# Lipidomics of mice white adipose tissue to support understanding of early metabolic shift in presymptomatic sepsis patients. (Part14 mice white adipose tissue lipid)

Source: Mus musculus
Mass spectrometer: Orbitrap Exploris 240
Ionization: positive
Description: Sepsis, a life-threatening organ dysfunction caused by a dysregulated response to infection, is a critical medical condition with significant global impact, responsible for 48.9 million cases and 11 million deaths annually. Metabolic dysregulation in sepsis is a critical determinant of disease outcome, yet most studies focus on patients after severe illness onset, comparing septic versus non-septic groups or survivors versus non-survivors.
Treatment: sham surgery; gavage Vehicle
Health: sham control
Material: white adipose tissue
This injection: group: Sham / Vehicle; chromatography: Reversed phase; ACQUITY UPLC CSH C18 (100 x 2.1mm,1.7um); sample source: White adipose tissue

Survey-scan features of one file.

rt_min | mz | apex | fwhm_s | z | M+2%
4.14 | 746.260 | 3.9e5 | 4 | 1 | -
4.14 | 578.127 | 3.7e5 | 4 | 1 | -
4.14 | 819.629 | 3.3e5 | 2 | - | -
4.14 | 612.163 | 2.7e5 | 13 | - | -
4.15 | 445.120 | 1.3e6 | 5 | 1 | 25
4.15 | 312.326 | 8.7e5 | 4 | 1 | -
4.15 | 684.203 | 2.7e5 | 6 | - | -
4.16 | 601.179 | 4.7e5 | 3 | 1 | -
4.16 | 764.162 | 3.0e5 | 3 | - | -
4.16 | 765.162 | 2.7e5 | 4 | 1 | -
4.16 | 471.299 | 2.6e5 | 4 | - | -
4.17 | 202.078 | 2.3e6 | 6 | 1 | -
4.17 | 1006.767 | 1.7e6 | 4 | 1 | 18
4.17 | 299.062 | 1.3e6 | 4 | - | -
4.17 | 355.070 | 5.6e5 | 7 | 1 | -
4.17 | 209.102 | 5.4e5 | 3 | - | -
4.17 | 373.098 | 4.6e5 | 5 | - | -
4.17 | 536.165 | 4.0e5 | 5 | - | -
4.17 | 652.285 | 3.3e5 | 3 | - | -
4.17 | 684.258 | 2.4e5 | 4 | - | -
4.18 | 638.271 | 1.6e6 | 5 | 1 | 39
4.18 | 503.107 | 1.5e6 | 5 | 1 | 27
4.18 | 617.152 | 6.5e5 | 5 | 1 | 55
4.18 | 336.260 | 5.3e5 | 5 | 3 | -
4.18 | 597.173 | 5.2e5 | 3 | - | -
4.18 | 203.086 | 4.5e5 | 6 | - | -
4.18 | 281.053 | 3.0e5 | 5 | - | -
4.18 | 623.236 | 3.0e5 | 4 | - | -
4.18 | 633.150 | 2.8e5 | 8 | 1 | -
4.18 | 798.264 | 2.8e5 | 19 | - | -
4.18 | 579.197 | 2.6e5 | 4 | - | -
4.18 | 628.249 | 2.5e5 | 5 | - | -
4.18 | 595.161 | 2.5e5 | 5 | - | -
4.19 | 656.226 | 5.0e5 | 7 | 1 | 48
4.19 | 763.181 | 3.6e5 | 16 | - | -
4.19 | 610.239 | 2.6e5 | 4 | - | -
4.19 | 850.178 | 2.3e5 | 3 | 1 | -
4.21 | 822.146 | 1.3e6 | 5 | 1 | 62
4.21 | 778.915 | 2.3e5 | 3 | 3 | -
4.22 | 934.639 | 2.6e5 | 4 | - | -
4.23 | 642.211 | 1.7e6 | 4 | 1 | 43
4.23 | 221.111 | 8.5e5 | 3 | - | -
4.23 | 530.399 | 6.3e5 | 4 | 1 | -
4.23 | 538.447 | 3.5e5 | 4 | 1 | -
4.27 | 852.230 | 7.1e5 | 6 | 1 | 59
4.28 | 730.245 | 2.0e6 | 5 | 1 | 46
4.28 | 685.187 | 1.5e6 | 4 | 1 | 49
4.28 | 667.177 | 1.4e6 | 5 | 1 | -
4.28 | 758.276 | 1.1e6 | 5 | 1 | 52
4.28 | 723.143 | 6.1e5 | 4 | 1 | 50
4.28 | 707.169 | 5.3e5 | 4 | 1 | 49
4.28 | 521.117 | 3.0e5 | 5 | 1 | 30
4.28 | 670.177 | 2.7e5 | 4 | - | -
4.29 | 505.087 | 5.8e5 | 5 | 1 | 34
4.33 | 538.182 | 2.2e5 | 5 | 1 | 33
4.36 | 381.315 | 5.3e5 | 5 | 1 | -
4.39 | 822.147 | 1.6e6 | 6 | 1 | 71
4.39 | 726.530 | 1.1e6 | 4 | 1 | 19
4.39 | 670.468 | 7.4e5 | 4 | 1 | -
4.39 | 818.241 | 5.6e5 | 7 | 1 | 66
4.39 | 698.499 | 2.5e5 | 4 | 1 | -
4.40 | 503.887 | 1.5e6 | 5 | 2 | -
4.40 | 714.250 | 5.9e5 | 5 | 1 | 52
4.40 | 1006.769 | 4.2e5 | 5 | 1 | 23
4.40 | 850.179 | 3.5e5 | 5 | 1 | 71
4.41 | 783.110 | 1.2e6 | 7 | 1 | 65
4.41 | 727.143 | 9.6e5 | 7 | 1 | 51
4.41 | 776.195 | 2.3e5 | 5 | - | -
4.42 | 804.227 | 1.1e6 | 7 | 1 | 60
4.42 | 808.223 | 4.9e5 | 8 | 1 | 61
4.42 | 429.089 | 3.6e5 | 9 | - | -
4.42 | 788.196 | 3.3e5 | 3 | 1 | -
4.44 | 730.245 | 1.4e6 | 7 | 1 | 51
4.44 | 852.230 | 6.1e5 | 5 | 1 | -
4.44 | 723.143 | 3.5e5 | 9 | - | -
4.44 | 730.143 | 2.3e5 | 7 | - | -
4.44 | 767.135 | 2.3e5 | 5 | 1 | 56
4.45 | 667.177 | 2.2e6 | 5 | 1 | 51
4.45 | 780.191 | 1.3e6 | 10 | 1 | 59
4.45 | 496.472 | 4.6e5 | 5 | 1 | -
4.45 | 836.254 | 4.0e5 | 9 | 1 | 57
4.45 | 745.153 | 3.5e5 | 5 | 1 | 64
4.45 | 707.169 | 3.3e5 | 9 | 1 | 47
4.45 | 822.236 | 2.3e5 | 8 | 1 | 49
4.46 | 758.276 | 7.9e5 | 7 | 1 | 53
4.47 | 422.399 | 1.7e6 | 5 | 1 | 4
4.48 | 445.120 | 2.8e6 | 5 | 1 | 24
4.48 | 221.084 | 5.1e5 | 5 | - | -
4.49 | 355.070 | 8.6e5 | 5 | 1 | 17
4.49 | 972.164 | 8.2e5 | 5 | 1 | 90
4.49 | 239.095 | 5.0e5 | 5 | - | -
4.49 | 535.170 | 4.8e5 | 5 | 1 | 46
4.49 | 573.126 | 2.7e5 | 5 | - | -
4.49 | 439.321 | 2.6e5 | 6 | - | -
4.50 | 580.228 | 1.1e6 | 5 | 1 | 35
4.51 | 462.290 | 3.3e5 | 5 | - | -
4.51 | 431.068 | 3.3e5 | 5 | 1 | -
4.51 | 497.423 | 2.3e5 | 7 | 1 | -
4.51 | 482.386 | 2.2e5 | 5 | 1 | -
4.52 | 446.315 | 1.1e6 | 5 | 1 | -
